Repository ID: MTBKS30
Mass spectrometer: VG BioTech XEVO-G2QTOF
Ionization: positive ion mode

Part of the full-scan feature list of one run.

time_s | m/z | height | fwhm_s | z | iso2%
173 | 243.149 | 2.4e2 | 5 | - | -
173 | 735.164 | 2.3e2 | 4 | - | -
173 | 169.979 | 2.0e2 | 9 | - | -
173 | 721.158 | 1.4e2 | 12 | - | -
173 | 807.170 | 1.3e2 | 8 | - | -
173 | 804.155 | 1.2e2 | 3 | - | -
174 | 594.265 | 3.8e2 | 4 | - | -
174 | 1416.372 | 2.4e2 | 7 | - | -
174 | 469.111 | 1.9e2 | 8 | - | -
174 | 313.077 | 1.2e2 | 9 | - | -
176 | 693.208 | 4.3e2 | 6 | - | -
176 | 531.114 | 3.1e2 | 7 | - | -
176 | 402.580 | 2.0e2 | 8 | - | -
176 | 725.198 | 1.4e2 | 7 | - | -
176 | 520.236 | 2.5e2 | 4 | - | -
176 | 154.989 | 2.4e2 | 30 | - | -
176 | 226.145 | 2.2e2 | 3 | - | -
176 | 148.062 | 1.4e2 | 7 | - | -
176 | 339.055 | 1.4e2 | 9 | - | -
176 | 693.152 | 1.2e2 | 7 | - | -
177 | 207.103 | 2.5e2 | 3 | - | -
177 | 186.961 | 1.6e2 | 4 | - | -
177 | 188.953 | 1.2e2 | 4 | - | -
178 | 177.053 | 1.8e2 | 1 | - | -
178 | 387.155 | 4.6e2 | 4 | - | -
178 | 179.029 | 3.1e2 | 4 | - | -
178 | 127.074 | 2.8e2 | 6 | - | -
178 | 484.203 | 1.9e2 | 4 | - | -
178 | 336.121 | 1.7e2 | 4 | - | -
178 | 823.316 | 1.6e2 | 3 | - | -
178 | 822.298 | 1.5e2 | 7 | - | -
178 | 762.101 | 1.2e2 | 3 | - | -
178 | 165.090 | 1.2e2 | 4 | - | -
179 | 113.964 | 1.5e2 | 11 | - | -
179 | 341.141 | 2.8e2 | 3 | - | -
179 | 852.319 | 1.4e2 | 2 | - | -
180 | 186.953 | 3.4e2 | 3 | - | -
180 | 465.113 | 3.3e2 | 3 | - | -
180 | 180.102 | 3.2e2 | 2 | - | -
180 | 207.067 | 1.3e2 | 3 | - | -
180 | 577.155 | 4.4e2 | 3 | - | -
180 | 128.949 | 3.2e2 | 3 | - | -
180 | 516.123 | 2.1e2 | 1 | - | -
180 | 130.007 | 2.0e2 | 4 | - | -
180 | 169.087 | 1.8e2 | 2 | - | -
180 | 596.155 | 1.7e2 | 4 | - | -
180 | 515.103 | 1.3e2 | 8 | - | -
180 | 747.157 | 1.3e2 | 2 | - | -
181 | 705.164 | 3.0e2 | 6 | - | -
181 | 662.181 | 2.2e2 | 4 | - | -
181 | 130.966 | 4.5e2 | 11 | - | -
181 | 693.178 | 1.7e2 | 4 | - | -
181 | 153.125 | 1.7e2 | 6 | - | -
181 | 89.506 | 1.5e2 | 6 | - | -
182 | 130.159 | 2.8e2 | 5 | - | -
183 | 145.066 | 4.8e2 | 7 | - | -
183 | 737.186 | 1.2e2 | 11 | - | -
185 | 689.168 | 2.2e2 | 5 | - | -
185 | 387.198 | 1.4e2 | 8 | - | -
186 | 708.183 | 4.8e2 | 6 | - | -
186 | 179.034 | 3.8e2 | 12 | - | -
186 | 182.050 | 3.1e2 | 3 | - | -
186 | 729.163 | 1.6e2 | 8 | - | -
187 | 543.640 | 3.5e2 | 9 | - | -
187 | 601.092 | 3.1e2 | 10 | - | -
187 | 728.677 | 3.0e2 | 5 | - | -
187 | 1064.299 | 1.2e2 | 5 | - | -
187 | 149.932 | 1.2e2 | 11 | - | -
188 | 270.010 | 3.1e2 | 6 | - | -
188 | 498.012 | 2.2e2 | 8 | - | -
188 | 163.011 | 2.2e2 | 8 | - | -
189 | 578.259 | 3.7e2 | 6 | - | -
189 | 461.228 | 3.1e2 | 6 | - | -
189 | 747.152 | 2.2e2 | 5 | - | -
189 | 449.041 | 1.9e2 | 12 | - | -
189 | 288.018 | 1.8e2 | 5 | - | -
189 | 336.118 | 1.6e2 | 9 | - | -
189 | 325.099 | 1.4e2 | 9 | - | -
189 | 157.051 | 1.3e2 | 9 | - | -
191 | 394.053 | 2.6e2 | 6 | - | -
191 | 141.954 | 2.4e2 | 9 | - | -
191 | 408.015 | 1.6e2 | 10 | - | -
192 | 620.252 | 4.9e2 | 2 | - | -
192 | 343.082 | 2.5e2 | 2 | - | -
192 | 674.140 | 2.2e2 | 5 | - | -
192 | 167.070 | 1.2e2 | 5 | - | -
192 | 354.083 | 2.8e2 | 3 | - | -
192 | 169.974 | 2.1e2 | 3 | - | -
192 | 663.205 | 1.9e2 | 6 | - | -
193 | 182.985 | 4.4e2 | 4 | - | -
193 | 594.255 | 4.2e2 | 4 | - | -
193 | 128.951 | 2.7e2 | 3 | - | -
193 | 642.169 | 1.8e2 | 1 | - | -
193 | 129.090 | 1.8e2 | 6 | - | -
193 | 238.056 | 1.7e2 | 8 | - | -
193 | 693.182 | 1.6e2 | 3 | 1 | -
193 | 662.167 | 1.3e2 | 4 | - | -
194 | 113.963 | 1.6e2 | 5 | - | -
194 | 113.094 | 1.4e2 | 5 | - | -
194 | 484.204 | 4.2e2 | 5 | - | -
194 | 225.146 | 3.5e2 | 4 | - | -
194 | 158.004 | 3.4e2 | 8 | - | -
194 | 111.019 | 3.2e2 | 3 | - | -
194 | 270.000 | 1.7e2 | 4 | - | -
194 | 167.106 | 1.7e2 | 8 | - | -
194 | 400.164 | 1.4e2 | 4 | - | -
194 | 676.164 | 1.3e2 | 5 | - | -
194 | 143.038 | 1.2e2 | 4 | - | -
195 | 356.114 | 3.8e2 | 4 | - | -
195 | 200.129 | 2.1e2 | 3 | - | -
195 | 147.048 | 1.8e2 | 3 | - | -
195 | 240.164 | 3.8e2 | 3 | - | -
195 | 660.187 | 2.9e2 | 6 | - | -
195 | 145.049 | 2.2e2 | 4 | - | -
195 | 171.148 | 1.4e2 | 5 | - | -
195 | 171.989 | 1.3e2 | 4 | - | -
195 | 822.289 | 1.2e2 | 3 | - | -
195 | 154.987 | 1.2e2 | 4 | - | -
195 | 127.073 | 2.4e2 | 10 | - | -
195 | 169.978 | 2.3e2 | 7 | - | -
195 | 710.219 | 2.2e2 | 2 | - | -
195 | 213.078 | 2.1e2 | 3 | - | -
195 | 675.161 | 1.5e2 | 2 | - | -
195 | 467.031 | 1.4e2 | 3 | - | -
195 | 200.120 | 1.3e2 | 4 | - | -
195 | 207.100 | 1.2e2 | 8 | - | -
196 | 130.009 | 2.4e2 | 3 | - | -
196 | 707.188 | 2.2e2 | 5 | - | -
196 | 121.064 | 1.9e2 | 3 | - | -
196 | 423.121 | 1.5e2 | 4 | - | -
196 | 457.079 | 4.4e2 | 3 | - | -
196 | 186.954 | 3.2e2 | 6 | - | -
196 | 421.181 | 2.7e2 | 3 | - | -
196 | 442.126 | 2.6e2 | 5 | - | -
196 | 658.166 | 2.4e2 | 7 | - | -
196 | 449.215 | 2.1e2 | 5 | - | -
196 | 421.198 | 1.9e2 | 4 | - | -
196 | 127.039 | 1.4e2 | 5 | - | -
197 | 484.193 | 4.0e2 | 5 | - | -
197 | 97.028 | 2.2e2 | 5 | - | -
197 | 427.114 | 1.5e2 | 3 | - | -
197 | 675.148 | 1.3e2 | 4 | - | -
197 | 458.071 | 1.2e2 | 3 | - | -
197 | 180.100 | 3.2e2 | 5 | - | -
197 | 147.041 | 3.1e2 | 7 | - | -
197 | 692.151 | 1.6e2 | 6 | - | -
197 | 205.087 | 1.4e2 | 4 | - | -
198 | 322.149 | 1.5e2 | 5 | - | -
198 | 202.954 | 1.5e2 | 5 | - | -
200 | 147.044 | 4.9e2 | 5 | - | -
200 | 186.957 | 3.5e2 | 15 | - | -
200 | 708.168 | 1.6e2 | 5 | - | -
200 | 209.115 | 2.5e2 | 8 | - | -
200 | 158.006 | 2.4e2 | 8 | - | -
200 | 692.165 | 2.2e2 | 13 | - | -
200 | 652.232 | 1.8e2 | 5 | - | -
200 | 322.155 | 1.5e2 | 8 | - | -
200 | 191.108 | 1.3e2 | 5 | - | -
201 | 395.072 | 4.0e2 | 4 | - | -
201 | 596.176 | 3.4e2 | 5 | - | -
201 | 707.199 | 3.4e2 | 4 | - | -
201 | 517.145 | 2.2e2 | 7 | - | -
201 | 154.990 | 2.2e2 | 12 | - | -
201 | 130.006 | 1.8e2 | 15 | - | -
201 | 141.962 | 1.6e2 | 11 | - | -
201 | 125.096 | 1.3e2 | 4 | - | -
201 | 148.057 | 1.3e2 | 1 | - | -
201 | 128.954 | 1.3e2 | 5 | - | -
201 | 227.126 | 3.0e2 | 4 | - | -
201 | 697.155 | 2.9e2 | 5 | - | -
201 | 169.974 | 1.9e2 | 5 | - | -
201 | 705.176 | 1.5e2 | 6 | - | -
202 | 658.154 | 4.3e2 | 8 | - | -
202 | 291.174 | 3.7e2 | 3 | - | -
202 | 674.164 | 1.9e2 | 3 | - | -
202 | 178.084 | 1.6e2 | 7 | - | -
202 | 871.217 | 1.6e2 | 7 | - | -
202 | 674.146 | 3.1e2 | 8 | - | -
202 | 578.253 | 2.9e2 | 6 | - | -
202 | 217.540 | 2.3e2 | 5 | - | -
202 | 171.993 | 2.1e2 | 6 | - | -
202 | 165.093 | 1.7e2 | 13 | - | -
202 | 396.069 | 1.6e2 | 5 | - | -
202 | 710.210 | 1.6e2 | 9 | 1 | -
202 | 176.093 | 1.3e2 | 10 | - | -
203 | 409.016 | 3.0e2 | 6 | - | -
203 | 561.118 | 2.5e2 | 4 | - | -
203 | 307.088 | 2.5e2 | 5 | - | -
203 | 710.187 | 2.4e2 | 3 | - | -
204 | 377.085 | 4.4e2 | 3 | - | -
204 | 337.091 | 4.1e2 | 5 | - | -
204 | 600.087 | 2.0e2 | 4 | - | -
205 | 515.121 | 4.0e2 | 6 | 1 | 39
205 | 129.056 | 3.9e2 | 6 | - | -
205 | 707.172 | 3.6e2 | 6 | 1 | -
205 | 147.063 | 3.0e2 | 4 | - | -
205 | 270.004 | 2.6e2 | 7 | - | -
205 | 111.046 | 1.7e2 | 7 | - | -
206 | 371.126 | 3.4e2 | 8 | - | -
206 | 425.067 | 1.7e2 | 9 | - | -
